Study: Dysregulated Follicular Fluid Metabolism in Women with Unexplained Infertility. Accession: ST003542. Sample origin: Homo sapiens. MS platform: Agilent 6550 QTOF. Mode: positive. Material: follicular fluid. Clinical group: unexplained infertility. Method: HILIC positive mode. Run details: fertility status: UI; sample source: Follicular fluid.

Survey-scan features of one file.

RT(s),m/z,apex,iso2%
444,390.1589,3.9e3,-
444,420.1934,3.2e3,-
444,408.2281,2.1e3,-
448,209.0692,1.8e4,-
448,175.1164,1.7e4,-
448,203.1121,1.4e4,-
448,394.1685,1.4e4,-
448,290.1304,9.2e3,-
448,224.1104,8.6e3,-
448,414.1927,7.7e3,-
448,183.0853,6.5e3,-
448,464.1944,6.0e3,-
448,368.1523,5.7e3,-
448,154.0634,5.4e3,-
448,256.1745,2.6e3,-
451,486.1787,5.6e3,-
451,364.1188,5.5e3,-
451,380.0931,5.2e3,-
451,506.2028,4.9e3,-
451,481.2755,2.2e3,-
455,483.1648,1.1e4,-
455,168.0648,9.5e3,-
455,566.2246,9.2e3,-
455,587.1540,8.8e3,-
455,396.1828,7.4e3,-
455,102.0538,7.1e3,-
455,571.1797,7.1e3,-
455,273.1428,6.7e3,-
455,201.0866,6.6e3,-
455,210.1109,5.3e3,-
455,256.1178,4.7e3,-
455,333.1674,4.4e3,-
455,122.0596,3.7e3,-
455,243.0968,3.3e3,-
455,367.2020,3.3e3,-
455,401.1823,2.7e3,-
455,134.0777,2.2e3,-
455,431.1862,2.0e3,-
458,492.1888,1.6e4,-
458,377.1879,8.3e3,-
458,456.2056,6.7e3,-
458,172.0592,6.0e3,-
458,190.0691,5.6e3,-
458,379.1700,5.0e3,-
458,293.1474,5.0e3,-
458,208.1160,4.6e3,-
458,323.1793,4.0e3,-
458,438.2015,3.4e3,-
458,408.1912,2.9e3,-
458,563.2817,2.3e3,-
462,116.0695,1.0e4,-
462,189.1223,7.1e3,-
462,468.2039,6.9e3,-
462,152.0691,4.8e3,-
462,364.1585,4.2e3,-
462,125.0697,4.0e3,-
462,202.2254,3.2e3,-
462,184.1033,3.1e3,-
462,335.1729,3.0e3,-
462,520.3226,2.6e3,-
465,222.1317,9.2e3,-
465,235.1268,9.1e3,-
465,128.0693,8.2e3,-
465,246.1319,5.8e3,-
465,164.0689,4.3e3,-
465,110.0591,3.8e3,-
465,209.1276,3.4e3,-
468,301.1369,8.9e3,-
468,465.2727,4.7e3,-
468,185.0907,4.6e3,-
468,339.1978,3.5e3,-
468,318.1404,3.4e3,-
468,268.1729,2.8e3,-
468,465.1925,2.8e3,-
472,323.1442,1.8e4,-
472,370.1319,1.4e4,-
472,225.0852,1.0e4,-
472,195.0754,9.4e3,-
472,317.1314,5.4e3,-
472,127.0469,5.1e3,-
472,339.1667,4.7e3,-
472,226.0697,3.9e3,-
472,335.1784,3.6e3,-
472,126.0540,2.3e3,-
474,898.4389,1.7e4,-
474,505.1788,7.4e3,-
474,487.1637,6.2e3,-
474,208.0588,5.9e3,-
474,471.2138,5.3e3,-
474,666.2398,3.8e3,-
474,331.1472,2.6e3,-
478,367.1691,1.5e4,-
478,384.1476,1.2e4,-
478,202.0695,1.1e4,-
478,155.1051,9.0e3,-
478,264.1402,7.7e3,-
478,349.1579,6.7e3,-
478,424.1796,4.6e3,-
478,366.1369,2.9e3,-
482,499.1598,1.9e4,-
